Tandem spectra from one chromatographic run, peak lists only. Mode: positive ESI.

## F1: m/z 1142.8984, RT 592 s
- > 25 %: 522.5952 523.5999
- ≤ 25 %: 473.3213 518.3792 518.4476 519.3678 521.3818 524.5986 524.6975 577.5130 621.3069 667.3765

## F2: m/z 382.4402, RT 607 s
- > 25 %: 382.4387
- ≤ 25 %: 64.0470 81.0688 93.0720 102.0926 107.0686 109.1042 121.0984 123.1170 125.0545 130.0653 132.9948 135.1168 147.1049 150.0950 151.1465 155.1240 161.1304 168.1750 179.1734 180.1112 184.0730 232.1390 233.2235 241.1254 249.2238 250.2511 254.2828 264.2654 296.3478 313.0921 316.1737 339.1957 340.3646 367.3571 380.2544

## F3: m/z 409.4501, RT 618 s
- > 25 %: 409.4504
- ≤ 25 %: 83.0839 106.0712 107.0480 107.0837 124.9989 125.0827 137.1344 142.1191 149.0180 150.1338 151.1414 158.1540 162.1006 166.1009 169.0860 181.0968 184.0729 185.0802 188.1705 196.2029 212.1022 213.2293 235.2016 241.2632 271.2523 282.1463 313.2641 317.2913 361.3453 364.3000 364.3873 365.3365 373.3089 399.2264 406.3354

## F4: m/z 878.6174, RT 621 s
- > 25 %: 184.0741 264.2689 518.4880 522.5953 523.6016 536.5042 537.5008 577.5148
- ≤ 25 %: 247.2447 252.2697 264.1262 272.2558 282.2784 283.9971 305.9828 322.0251 482.5326 484.5222 494.5715 506.4960 510.5572 519.4966 520.5081 537.6112 538.5038 563.2546 575.5013 578.5248 579.5369 591.4974 603.5370 698.5615 699.5591 860.5881 861.6115 862.6127

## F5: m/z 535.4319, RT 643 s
- > 25 %: 97.0988 99.0722 137.1273 252.2641 264.2633 282.2812 282.3146 284.2964 299.3044 473.3980 475.4183 476.4091 492.5502 520.5470 520.5806 532.5536 533.5390 535.4318
- ≤ 25 %: 93.0680 101.0684 111.1211 118.0832 137.0831 149.1053 151.1438 214.0985 236.2361 243.2162 256.2656 271.2764 286.3160 296.3610 386.3443 405.2940 487.4142 512.8667

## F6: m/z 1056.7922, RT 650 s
- > 25 %: 394.3473 395.3507 663.4531
- ≤ 25 %: 184.0793 195.1019 198.0841 202.1304 283.2230 323.2677 373.9275 375.3434 386.3836 391.2517 391.2813 391.3190 392.2793 393.2367 394.3063 395.1626 395.8615 396.4053 483.3985 494.5630 504.3450 568.5603 661.5529 664.4581 665.4672 683.8762 686.4308 690.8282 747.5417 758.5616 760.5812 781.5468 796.7784

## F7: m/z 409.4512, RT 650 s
- > 25 %: 409.4485
- ≤ 25 %: 83.0821 95.0867 97.0624 97.0987 99.0446 105.0684 106.0630 109.1028 111.1180 124.9922 158.1565 184.0733 186.2259 191.1791 195.0822 199.1066 207.1721 213.2346 215.2374 218.2428 230.2527 241.2624 263.1515 264.2613 280.1033 291.1995 291.3149 298.2257 313.2043 319.2950 327.2290 351.0936 367.1854 393.2871 407.2745

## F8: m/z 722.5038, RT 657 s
- > 25 %: 184.0722 551.3238 607.3892 608.3923 663.4537 685.4332
- ≤ 25 %: 79.9273 95.0829 109.1022 118.0877 177.1649 218.2048 253.1492 286.3121 296.0946 411.3074 419.4992 482.5364 495.2685 552.3320 553.3384 563.5242 577.5162 578.5219 579.5261 605.5385 606.5563 609.3892 664.4524 686.4383 703.4353 718.8049 719.8220 720.6418 720.8230 722.5038

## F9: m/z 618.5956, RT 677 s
- > 25 %: 264.2679 308.2962 336.3284 353.3519 618.6008
- ≤ 25 %: 111.1149 124.0879 127.1191 127.1483 147.1216 174.0958 185.9792 193.1577 205.0497 282.2837 295.1511 307.3063 309.2952 325.3205 326.3354 335.3420 337.2762 338.3322 354.3541 431.3889 462.4644 474.3768 497.3520 507.4614 524.5198 536.5815 572.5679 597.5150 615.5248 616.5793 616.6744

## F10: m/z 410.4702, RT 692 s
- > 25 %: 410.4682
- ≤ 25 %: 101.0705 108.0848 110.1028 127.0695 130.1625 146.0672 147.1117 184.0698 186.2228 193.1600 197.0973 207.1717 210.2242 214.2565 215.2636 216.2618 217.1279 217.1689 223.1503 231.2094 241.2648 245.1572 252.2713 257.0249 259.9267 284.2995 286.1768 289.2450 308.1550 309.1992 341.1231 352.3193 366.4080 375.3157 408.3635

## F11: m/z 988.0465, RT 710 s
- > 25 %: 132.1000 452.4821 453.4828 536.5764 537.5808
- ≤ 25 %: 105.0885 109.0997 113.1290 124.0886 127.0493 173.1314 186.0789 220.1759 257.2224 264.2645 299.0562 311.3138 320.1401 355.1043 420.8750 454.4998 455.5019 482.5311 483.5327 494.5696 495.5746 510.5721 521.5906 522.6003 531.4426 535.5012 538.5848 579.5317 630.6165 979.4372 985.7543

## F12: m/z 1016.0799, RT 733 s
- > 25 %: 480.5133 481.5177 482.5287 483.5335 536.5735 537.5843
- ≤ 25 %: 152.0864 186.9919 255.2125 263.2357 315.3932 371.1694 427.9118 454.4845 455.5149 479.5327 480.3403 480.4666 495.5809 502.4904 504.1850 506.2850 508.5482 522.4101 522.6029 523.5677 523.6050 534.5928 537.6766 538.5744 539.5809 574.4679 578.6060 787.5873 881.7489 881.7578

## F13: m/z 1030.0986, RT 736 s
- > 25 %: 494.5310 495.5393 536.5786
- ≤ 25 %: 175.1046 221.1629 221.7901 230.0962 251.0820 279.2360 291.1354 301.8379 310.3092 355.2854 424.0471 431.7238 439.0610 466.5433 480.5190 483.3116 486.2834 492.4837 493.1147 508.5461 522.6115 523.6103 536.4466 537.5833 538.5936 540.4271 550.5955 615.4860 618.6215 672.6381 760.8680 1027.7241 1027.8193

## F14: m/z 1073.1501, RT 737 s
- > 25 %: 536.5772 537.5790
- ≤ 25 %: 195.1188 538.5845 566.6146 617.5737 1069.8695

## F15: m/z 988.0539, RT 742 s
- > 25 %: 454.5010 480.5147 481.5226 482.5272 494.5312 508.5464 510.5558 511.5571 536.5833
- ≤ 25 %: 133.1070 146.9746 173.1336 175.1386 219.1247 256.2135 258.0686 258.2251 259.2387 265.1740 279.3021 308.2603 336.4079 364.2811 401.2635 430.2625 448.3222 448.4190 483.5306 495.5322 509.5477 602.6034 648.6231 682.6552 684.4898 839.6584 984.8659

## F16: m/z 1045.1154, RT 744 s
- > 25 %: 508.5448 509.5510 510.5581 511.5635 536.5755 537.5795
- ≤ 25 %: 173.1331 188.0913 213.0788 217.0843 255.2099 257.2229 304.1521 311.3039 327.3403 336.2545 357.1794 417.1527 433.2070 482.5288 496.5406 501.4250 510.6215 511.6204 512.5682 522.6122 536.6662 537.6275 538.5814 538.6624 539.5826 548.5479 641.5568 879.7308 880.7410 881.7628

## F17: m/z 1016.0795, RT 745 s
- > 25 %: 480.5127 481.5138 482.5263 536.5745 537.5786
- ≤ 25 %: 483.5270 494.5252 508.5422 509.5510 510.5573 522.5935 523.5999 538.5793

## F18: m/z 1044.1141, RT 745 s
- > 25 %: 508.5445 509.5501 510.5573 536.5750
- ≤ 25 %: 158.9698 173.1264 188.0801 218.0488 259.2415 268.0852 287.1766 395.2483 434.3287 482.5330 501.8210 504.5141 508.4792 509.0688 509.6617 510.1690 511.5655 512.5645 537.5753 538.5859 538.8236 539.5750 540.6708 550.5997 552.5890 603.5545 668.6419 783.5684 879.8065 881.7604 1041.8724

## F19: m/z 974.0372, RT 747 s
- > 25 %: 480.5128 481.5188 494.5297
- ≤ 25 %: 101.0688 140.0573 203.1379 215.1617 227.2046 241.1964 255.0853 283.9960 325.1721 388.2539 391.2560 400.4112 433.4021 438.4696 440.3113 466.5337 468.5155 482.5317 494.2761 495.5357 495.6603 496.5424 497.5430 508.5364 523.5872 542.6010 614.6280 630.6245 835.6575 836.6606 856.7892 956.5152 969.7661

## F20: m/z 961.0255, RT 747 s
- > 25 %: 480.5140 481.5170 482.5301
- ≤ 25 %: 454.5024 466.5367 483.5369

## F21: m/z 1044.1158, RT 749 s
- > 25 %: 508.5453 509.5468 536.5753 537.5787
- ≤ 25 %: 124.0847 140.0645 255.2148 383.4475 399.2905 478.7036 494.5430 510.5588 511.5609 512.5672 538.5889 540.5196

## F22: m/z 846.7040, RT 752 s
- > 25 %: 184.0737 666.6393
- ≤ 25 %: 165.1261 179.1012 185.0745 198.1286 244.2867 282.2746 283.2823 287.0452 311.3106 356.3419 359.1994 454.4996 466.5335 480.5141 494.5358 508.5428 536.5742 536.9287 537.5787 549.4903 551.4963 575.5007 604.5803 630.6223 646.6970 666.7926 667.6417 684.6446 685.6588 785.5949 786.5895 843.7612 843.8501 844.5139

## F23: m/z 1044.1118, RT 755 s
- > 25 %: 508.5453 509.5484 510.5588 536.5765
- ≤ 25 %: 173.1308 511.5590 537.5800 538.5822 540.7272

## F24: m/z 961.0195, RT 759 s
- > 25 %: 480.5143 481.5167
- ≤ 25 %: 482.5274 483.5284

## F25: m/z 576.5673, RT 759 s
- > 25 %: 536.5745 537.5794
- ≤ 25 %: 79.0624 96.0779 101.0328 101.0667 111.0772 121.0611 140.8629 151.1046 178.1318 181.1611 203.1831 254.2789 256.2675 264.2707 265.2711 267.1230 267.2855 283.2675 284.2874 293.3065 296.2975 299.1086 301.1507 303.1375 303.1928 313.3205 316.2265 480.5026 492.5523 530.5463 534.4590 538.5787 574.3864 574.4792

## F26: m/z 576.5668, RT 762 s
- > 25 %: 536.5781
- ≤ 25 %: 98.9142 113.0977 124.0833 127.0700 137.0718 171.1189 174.0934 180.8137 237.1449 241.0361 264.2708 265.2686 275.1621 279.0966 292.3069 293.1980 308.3027 311.3221 341.8002 353.2503 436.8274 447.5488 449.3420 485.4344 511.5227 518.5646 536.5113 537.5803 537.6518 538.5861 573.4014 573.5844 574.3538 574.4754 576.5733

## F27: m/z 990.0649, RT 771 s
- > 25 %: 480.5134 482.5284 483.5297 508.5464
- ≤ 25 %: 124.0872 128.0757 132.1007 136.0750 165.9499 255.2091 257.2216 329.9497 338.3468 360.9692 363.2349 365.1962 374.1277 437.0555 454.3994 454.4967 455.5025 457.5064 476.3229 481.5197 484.5356 485.5402 509.5528 510.5529 510.6055 536.5706 537.6163 603.5848 646.6502 839.6530 855.7397 856.7400

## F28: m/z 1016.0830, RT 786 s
- > 25 %: 508.5457 509.5478
- ≤ 25 %: 482.5323 483.5306 510.5583 511.5650

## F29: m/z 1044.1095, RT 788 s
- > 25 %: 508.5438 509.5491 536.5750
- ≤ 25 %: 166.0931 174.1323 175.1252 201.1338 238.8309 239.8981 254.2887 255.2087 282.2830 399.1784 431.3100 454.5047 510.5574 511.2133 511.5650 512.0925 520.5112 524.5602 531.5293 532.0715 532.5301 537.5841 538.5876 539.6007 540.5444 575.2578 591.5576 615.5045 804.5453 853.6690 881.8656 1041.8278 1044.1195

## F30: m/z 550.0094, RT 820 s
- > 25 %: 115.9583
- ≤ 25 %: 116.9603 133.9704 227.0003 264.9017 273.9425 303.1507 331.2175 341.8689 365.4423 370.2421 375.1348 387.8495 398.9001 409.9529 414.2990 432.8301 437.2955 440.4645 441.5123 443.1427 468.3169 471.0006 472.0020 473.9624 474.6833 477.0205 492.4117 493.3340 493.5106 497.4953 503.1306 508.9889 526.9914 527.5111 544.8569

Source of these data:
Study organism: Pseudomonas aeruginosa group
MS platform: maXis
Sample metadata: material: sputum culture in artificial CF medium; setting: pH 7.5
Study: WinCF pH Experiments
Repository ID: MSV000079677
